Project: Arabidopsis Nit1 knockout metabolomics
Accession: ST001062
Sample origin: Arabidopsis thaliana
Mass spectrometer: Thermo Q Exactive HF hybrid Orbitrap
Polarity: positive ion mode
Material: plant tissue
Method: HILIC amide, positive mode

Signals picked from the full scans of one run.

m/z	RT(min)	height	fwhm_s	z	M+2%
194.0484	3.92	1.0e7	1	-	-
180.0869	3.92	7.1e6	5	1	-
213.1488	3.92	6.6e6	1	-	-
240.0869	3.92	4.1e6	1	-	-
118.0653	3.92	3.8e6	6	-	-
264.1268	3.92	3.6e6	1	1	-
135.1169	3.92	3.1e6	2	-	-
155.0704	3.92	3.1e6	2	-	-
137.0599	3.92	2.7e6	3	-	-
162.0585	3.92	2.5e6	1	-	-
277.1108	3.92	2.3e6	1	-	-
191.0916	3.92	1.9e6	3	-	-
227.1276	3.92	1.9e6	2	-	-
173.0811	3.92	1.7e6	3	-	-
151.1119	3.92	1.7e6	2	-	-
133.1013	3.92	1.6e6	2	-	-
195.1382	3.92	1.5e6	1	-	-
98.0602	3.92	1.5e6	2	-	-
109.1014	3.92	1.5e6	2	-	-
153.1275	3.92	1.4e6	2	-	-
90.0395	3.92	1.4e6	6	-	-
91.0544	3.92	1.3e6	3	-	-
161.0599	3.92	8.5e6	5	1	-
282.1551	3.92	7.4e6	3	1	-
211.0968	3.92	6.1e6	4	1	-
85.0649	3.92	4.0e6	8	-	-
388.1968	3.92	3.6e6	5	1	-
133.0649	3.92	3.1e6	4	1	-
406.2446	3.92	2.7e6	3	1	-
263.0953	3.92	2.6e6	1	-	-
353.1922	3.92	2.3e6	3	1	-
579.5353	3.92	2.2e6	2	-	-
418.2075	3.92	2.2e6	3	1	-
209.1176	3.92	2.0e6	3	1	-
342.1763	3.92	1.9e6	2	1	-
113.0598	3.92	1.9e6	3	-	-
573.4883	3.92	1.7e6	2	-	-
249.0798	3.92	1.7e6	2	-	-
549.4884	3.92	1.7e6	2	-	-
571.4727	3.92	1.7e6	2	-	-
760.5130	3.92	1.7e6	2	-	-
295.1218	3.92	1.7e6	2	-	-
257.1499	3.92	1.6e6	6	-	-
105.0700	3.92	1.6e6	2	-	-
140.0343	3.92	1.4e6	2	-	-
174.1127	3.92	1.4e6	12	-	-
202.1263	3.92	1.3e6	24	-	-
124.0395	3.93	2.9e6	2	1	-
146.0636	3.94	6.1e6	34	-	-
411.1058	3.95	1.5e6	6	1	-
84.0446	3.98	1.9e6	45	-	-
104.1071	3.98	1.6e6	4	-	-
146.0636	3.98	5.9e6	2	-	-
104.1072	4.04	2.2e6	4	-	-
281.1407	4.05	2.1e6	7	1	-
146.0636	4.08	6.0e6	2	-	-
162.0552	4.08	5.8e6	8	-	-
170.1178	4.08	5.3e6	41	1	-
104.1072	4.08	2.9e6	3	-	-
323.1640	4.08	2.7e6	10	1	-
118.0653	4.08	2.5e6	26	-	-
503.3222	4.08	2.1e6	14	1	-
188.1284	4.09	2.9e6	41	-	-
146.0636	4.12	5.6e6	2	-	-
225.0873	4.12	1.9e6	6	1	-
130.1592	4.12	1.8e6	13	-	-
194.1543	4.12	1.4e6	140	-	-
379.0965	4.12	1.3e6	9	1	-
148.0606	4.12	3.0e6	8	1	-
111.0555	4.12	1.3e6	9	-	-
314.1814	4.15	3.7e6	11	1	-
204.1421	4.15	2.5e6	7	1	-
146.0636	4.16	5.6e6	51	-	-
323.2586	4.16	1.4e6	14	-	-
163.0756	4.19	1.0e7	8	-	-
189.1277	4.19	5.4e6	7	1	-
289.0559	4.19	4.3e6	11	1	-
219.1019	4.19	2.9e6	11	-	-
306.1188	4.19	1.9e6	10	-	-
280.1394	4.19	1.8e6	12	-	-
540.2449	4.20	5.5e6	12	1	6
104.1072	4.20	4.7e6	3	-	-
380.1922	4.24	6.7e6	23	-	-
146.9805	4.24	2.3e6	106	1	-
207.1383	4.27	4.9e6	13	-	-
127.0391	4.27	4.8e6	18	1	-
316.0668	4.27	4.7e6	14	-	-
236.1132	4.27	3.9e6	6	-	-
243.1231	4.27	3.9e6	4	1	-
225.1124	4.27	3.2e6	5	1	-
365.1213	4.27	2.9e6	11	-	-
261.1337	4.27	2.6e6	4	1	-
298.0562	4.27	2.1e6	13	-	-
151.0756	4.27	1.9e6	8	1	-
207.1019	4.27	1.8e6	5	1	-
115.0756	4.27	1.6e6	6	-	-
221.1211	4.27	1.3e6	6	-	-
111.0555	4.27	1.7e6	11	-	-
103.0544	4.28	3.4e6	6	-	-
136.0620	4.28	2.4e6	2	-	-
210.0612	4.29	2.0e6	9	-	-
131.0493	4.30	1.0e7	6	1	-
319.1293	4.30	2.4e6	9	-	-
191.1028	4.30	1.3e6	8	-	-
131.0493	4.35	9.5e6	3	-	-
268.1395	4.35	7.8e6	10	1	-
161.0599	4.35	6.9e6	9	1	-
321.1449	4.35	6.1e6	8	1	-
211.0968	4.35	4.9e6	10	1	-
395.1318	4.35	4.2e6	8	1	-
103.0544	4.35	3.5e6	2	-	-
180.0869	4.35	3.1e6	10	1	85
538.2291	4.35	3.1e6	7	1	-
133.0649	4.35	2.6e6	10	-	-
369.1913	4.35	2.2e6	7	1	-
291.1740	4.35	2.1e6	8	1	-
409.1839	4.35	2.1e6	6	1	-
291.2361	4.35	1.7e6	9	-	-
89.0598	4.35	1.3e6	10	-	-
192.0657	4.35	1.3e6	7	1	-
503.1918	4.35	1.3e6	8	1	-
100.0758	4.38	8.8e6	45	-	-
163.1330	4.38	2.3e6	189	1	-
318.1552	4.39	2.0e6	14	1	-
289.0922	4.40	9.0e6	12	1	-
88.0759	4.40	3.4e6	28	-	-
137.0653	4.40	3.2e6	11	-	-
349.1399	4.40	1.4e6	4	1	-
227.0917	4.42	1.8e6	7	-	-
130.0501	4.47	6.1e6	31	1	-
138.1279	4.47	4.2e6	11	1	-
218.1034	4.47	3.2e6	10	1	10
492.1507	4.47	2.7e6	7	1	7
478.1241	4.47	2.6e6	11	1	14
348.2022	4.47	2.4e6	6	1	-
257.1135	4.47	2.0e6	8	1	-
302.1238	4.47	1.9e6	8	1	-
200.0920	4.47	1.5e6	4	-	-
284.1133	4.47	1.4e6	28	-	-
361.1974	4.47	1.4e6	5	1	-
92.0370	4.47	1.2e6	2	-	-
144.0657	4.49	9.8e6	3	1	-
126.0551	4.49	4.1e6	5	1	-
343.1757	4.51	3.4e6	8	1	-
282.0976	4.52	1.8e6	7	1	-
308.1321	4.52	1.5e6	6	1	-
130.1592	4.53	3.1e6	45	1	-
136.0620	4.57	6.4e6	3	-	-
378.1765	4.57	1.9e6	16	1	-
117.0548	4.58	1.9e6	8	-	-
111.0554	4.58	1.8e6	16	-	-
166.0726	4.58	1.6e6	10	-	-
296.1344	4.59	8.4e6	9	1	-
279.1078	4.59	2.6e6	9	-	-
118.0653	4.59	2.3e6	12	-	-
87.0806	4.59	2.2e6	10	-	-
280.1395	4.59	2.2e6	11	-	-
144.9823	4.60	4.7e6	28	-	-
230.1392	4.61	1.4e6	25	-	-
267.1442	4.61	8.4e6	12	1	-
284.1708	4.61	6.6e6	13	1	-
404.1921	4.61	4.9e6	8	1	3
162.0551	4.61	3.5e6	6	-	-
210.0612	4.61	3.5e6	3	1	-
111.0554	4.61	1.8e6	22	-	-
181.0531	4.61	1.7e6	6	-	-
379.0963	4.61	1.3e6	5	1	-
289.1262	4.62	4.5e6	5	1	-
145.0497	4.62	1.3e6	8	-	-
303.1055	4.63	1.8e6	5	1	21
99.0442	4.64	2.8e6	3	-	-
105.1105	4.64	1.7e6	7	-	-
259.0793	4.64	1.7e6	4	1	-
254.1238	4.65	6.6e6	11	1	-
88.0758	4.65	3.5e6	10	-	-
278.1239	4.65	1.6e6	11	1	-
102.1279	4.66	6.2e6	46	-	-
540.2448	4.67	2.9e6	8	1	8
105.1105	4.68	3.5e6	4	-	-
573.2860	4.69	1.8e6	5	1	-
219.1018	4.69	1.5e6	8	-	-
114.0664	4.70	1.7e6	7	-	-
116.0792	4.70	1.6e6	6	-	-
118.0821	4.71	6.5e6	6	-	-
124.0395	4.73	9.4e6	3	-	-
487.2122	4.73	2.0e6	5	1	-
570.2189	4.73	1.9e6	9	1	-
388.1607	4.73	1.6e6	6	1	-
117.1085	4.73	1.4e6	5	-	-
399.2172	4.73	4.5e6	4	1	-
409.1771	4.73	1.3e6	4	-	-
117.0882	4.74	8.5e6	3	-	-
142.0865	4.74	3.2e6	3	1	-
117.0908	4.74	3.1e6	2	-	-
267.0980	4.76	6.6e6	5	-	-
293.0992	4.76	5.7e6	5	1	9
373.1287	4.76	4.3e6	5	1	-
224.0922	4.76	3.6e6	6	1	-
121.0860	4.76	3.3e6	3	-	-
99.0442	4.76	2.3e6	6	-	-
306.1010	4.76	2.1e6	10	-	-
355.1182	4.76	1.4e6	5	1	-
538.2292	4.76	1.3e6	5	1	-
200.0920	4.77	2.4e6	4	1	-
366.2128	4.78	3.3e6	6	1	-
433.1135	4.78	2.9e6	6	1	-
176.1106	4.78	2.2e6	6	1	-
104.1033	4.78	1.4e6	3	-	-
100.0758	4.79	8.9e6	4	-	-
121.0861	4.80	4.8e6	2	-	-
102.1279	4.80	7.1e6	7	-	-
600.2295	4.80	1.5e6	8	1	-
104.1099	4.82	3.7e6	4	-	-
104.1029	4.82	1.9e6	3	-	-
124.1123	4.83	2.1e6	8	-	-
481.1350	4.83	1.4e6	8	-	-
121.0861	4.84	5.9e6	4	1	-
350.1451	4.84	3.9e6	6	1	-
305.1212	4.84	3.8e6	8	1	-
171.0654	4.84	3.4e6	5	1	-
352.1608	4.84	3.1e6	6	1	-
385.1549	4.84	2.1e6	7	-	-
188.1284	4.84	2.1e6	14	1	-
204.1421	4.84	2.0e6	3	-	-
204.0877	4.84	1.9e6	9	-	-
114.0663	4.84	1.8e6	2	-	-
328.1971	4.84	1.5e6	8	-	-
382.1900	4.84	1.3e6	4	1	-
354.1764	4.87	3.8e6	5	-	-
516.1808	4.87	2.9e6	5	1	-
409.1476	4.87	2.7e6	5	1	-
284.1708	4.89	7.5e6	6	-	-
267.1443	4.89	5.5e6	7	-	-
114.0664	4.89	3.9e6	3	1	-
289.1263	4.89	3.1e6	4	1	-
720.5551	4.89	2.6e6	5	1	13
420.2234	4.89	1.4e6	6	1	-
326.1240	4.90	7.9e6	6	1	3
207.0656	4.90	3.4e6	6	1	-
102.1280	4.91	7.2e6	7	1	-
100.0759	4.92	8.5e6	2	-	-
207.1055	4.92	3.4e6	5	1	3
371.1456	4.92	2.7e6	6	1	-
231.1343	4.92	2.4e6	6	1	-
192.0658	4.92	1.7e6	6	1	-
156.1022	4.92	1.5e6	6	-	-
189.0948	4.93	2.4e6	5	1	-
175.1484	4.93	1.4e6	8	1	-
130.0501	4.94	5.1e6	14	-	-
100.0758	4.95	8.3e6	8	-	-
102.1280	4.95	7.1e6	10	-	-
141.0660	4.95	7.1e6	5	1	-
191.1433	4.95	1.8e6	12	1	-
100.1122	4.95	1.7e6	3	-	-
457.2073	4.95	1.7e6	7	1	-
377.1610	4.96	1.2e6	3	-	-
175.1154	4.96	3.9e6	3	1	-
153.1276	4.96	2.9e6	11	-	-
314.1814	4.96	2.8e6	4	-	-
400.2366	4.96	2.0e6	3	1	-
209.1539	4.96	1.6e6	6	-	-
525.3640	4.96	1.3e6	4	1	-
303.1273	4.97	1.5e6	5	-	-
177.0661	4.98	2.7e6	13	-	-
105.4167	4.99	3.6e6	3	-	-
60.0810	5.00	2.5e6	4	-	-
138.1279	5.00	3.3e6	3	-	-
416.4427	5.00	2.5e6	3	-	-
416.4234	5.00	2.3e6	3	-	-
207.2071	5.00	1.9e6	3	-	-
416.4330	5.01	4.8e6	4	-	-
478.1241	5.01	3.3e6	3	-	-
218.1036	5.01	2.9e6	3	-	-
103.8163	5.01	2.8e6	4	-	-
104.3989	5.01	2.6e6	4	-	-
102.8212	5.02	3.8e6	5	-	-
103.8148	5.02	3.5e6	4	-	-
104.4005	5.02	3.5e6	4	-	-
105.4175	5.02	2.6e6	3	-	-
117.0574	5.03	3.3e6	5	-	-
104.1160	5.03	3.2e6	2	-	-
205.0434	5.04	6.5e6	4	1	-
147.0555	5.04	2.0e6	3	-	-
60.0811	5.04	1.9e6	2	-	-
526.1922	5.04	1.6e6	3	-	-
496.1061	5.04	1.0e7	4	1	5
479.0797	5.04	6.0e6	4	1	14
474.2340	5.04	3.9e6	3	1	-
177.0483	5.04	3.1e6	5	-	-
558.1913	5.04	3.1e6	3	1	-
319.1448	5.04	2.1e6	2	-	-
373.1287	5.04	1.6e6	4	1	-
99.7785	5.04	1.4e6	4	-	-
280.0819	5.04	1.3e6	3	-	-
206.0512	5.05	8.0e6	5	1	5
513.1328	5.05	3.2e6	4	1	-
189.0483	5.05	1.6e6	2	-	-
112.0759	5.06	9.0e6	3	-	-
116.0707	5.06	3.8e6	3	-	-
175.1154	5.08	6.0e6	4	1	-
199.1889	5.08	1.3e6	31	-	-
70.0653	5.09	6.0e6	4	-	-
400.2368	5.09	1.4e6	4	1	-
116.0707	5.10	5.9e6	3	1	-
579.1715	5.10	5.4e6	3	1	9
162.0948	5.10	2.8e6	3	-	-
516.1804	5.10	2.0e6	4	1	-
492.1507	5.10	1.4e6	6	-	-
433.1134	5.10	1.4e6	3	-	-
324.1479	5.10	1.4e6	4	1	-
176.1106	5.12	4.1e6	3	-	-
100.0759	5.12	8.1e6	7	-	-
196.0463	5.12	8.0e6	4	1	8
140.0708	5.12	6.7e6	7	1	-
342.1164	5.12	3.6e6	6	1	-
144.9823	5.12	2.7e6	28	-	-
365.1924	5.13	7.7e6	6	1	-
70.0654	5.13	7.2e6	2	1	-
416.1378	5.13	5.5e6	3	1	-
254.0849	5.13	5.0e6	3	1	3
132.0479	5.13	3.4e6	4	-	-
208.0828	5.13	3.3e6	3	1	10
454.1714	5.13	3.0e6	3	1	-
353.1715	5.13	2.7e6	5	1	-
370.1358	5.13	2.7e6	3	1	-
639.2618	5.13	1.6e6	4	1	-
104.1034	5.13	1.5e6	5	-	-
481.1350	5.14	2.6e6	3	1	16
464.1084	5.14	1.7e6	3	1	-
124.1123	5.14	3.1e6	3	1	-
204.0877	5.14	2.9e6	3	-	-
249.1159	5.15	5.1e6	4	1	4
293.1170	5.16	6.2e6	3	1	4
302.1239	5.17	1.2e7	19	-	-
112.0759	5.17	5.6e6	2	-	-
301.1400	5.17	1.3e6	6	-	-
102.1280	5.17	4.3e6	3	-	-
158.0273	5.18	5.4e6	33	1	-
506.1665	5.18	4.7e6	3	1	5
105.1105	5.19	6.8e6	3	-	-
326.1239	5.19	2.6e6	4	1	-
303.1274	5.19	1.6e6	15	-	-
520.3407	5.19	1.4e6	3	1	-
420.2234	5.20	1.5e6	4	1	-
100.0759	5.20	7.7e6	2	1	-
457.2075	5.20	3.6e6	3	1	-
191.1433	5.20	3.4e6	3	1	-
209.1541	5.20	2.4e6	3	1	-
133.1014	5.20	2.4e6	3	1	-
474.2342	5.20	1.8e6	4	1	-
163.0604	5.20	1.3e6	9	-	-
145.0497	5.21	1.9e6	8	-	-
525.3642	5.21	1.3e6	5	1	-
272.1133	5.23	7.0e6	7	1	-
252.0904	5.23	2.9e6	4	1	-
73.0649	5.23	2.5e6	9	-	-
518.3251	5.23	1.4e6	3	1	-
213.0366	5.23	9.3e6	3	1	10
117.0575	5.23	5.1e6	3	1	-
162.0551	5.23	5.1e6	7	-	-
127.0391	5.23	2.4e6	8	-	-
85.0286	5.23	1.7e6	6	-	-
372.2023	5.23	1.7e6	3	1	-
166.0726	5.23	1.5e6	6	-	-
308.1342	5.24	4.5e6	8	-	-
131.0686	5.24	2.9e6	2	-	-
219.0590	5.26	1.3e6	4	-	-
479.0795	5.26	1.1e7	3	1	8
205.0433	5.26	1.1e7	3	1	5
117.0575	5.26	8.1e6	2	-	-
177.0483	5.26	6.2e6	3	1	2
513.1330	5.26	5.2e6	3	1	8
319.1446	5.26	5.1e6	3	1	-
558.1913	5.26	5.0e6	3	1	6
147.0555	5.26	3.1e6	3	-	-
189.0483	5.26	2.9e6	3	1	-
118.0653	5.26	2.4e6	45	-	-
99.7785	5.26	2.3e6	3	-	-
381.1121	5.26	2.1e6	3	1	-
145.0525	5.26	2.0e6	3	-	-
132.0445	5.26	1.6e6	3	-	-
99.7806	5.26	1.4e6	3	-	-
368.2284	5.27	5.1e6	5	-	-
96.0445	5.27	3.6e6	4	1	-
383.2182	5.27	2.6e6	3	1	-
448.1820	5.27	1.8e6	4	1	-
278.0698	5.27	1.4e6	8	1	-
289.0922	5.28	3.0e6	8	1	-
404.1952	5.28	1.7e6	6	1	-
207.1053	5.28	1.4e6	5	1	-
324.1480	5.29	5.5e6	2	1	6
193.0897	5.29	1.6e6	3	1	-
118.0322	5.30	3.0e6	2	-	-
520.3406	5.30	2.0e6	3	1	-
66.1156	5.30	2.4e6	2	-	-
129.1024	5.30	1.6e6	5	1	-
314.1813	5.30	1.6e6	12	1	-
225.1488	5.30	1.4e6	10	-	-
170.1402	5.30	1.4e6	3	-	-
350.1273	5.30	1.2e6	4	1	-
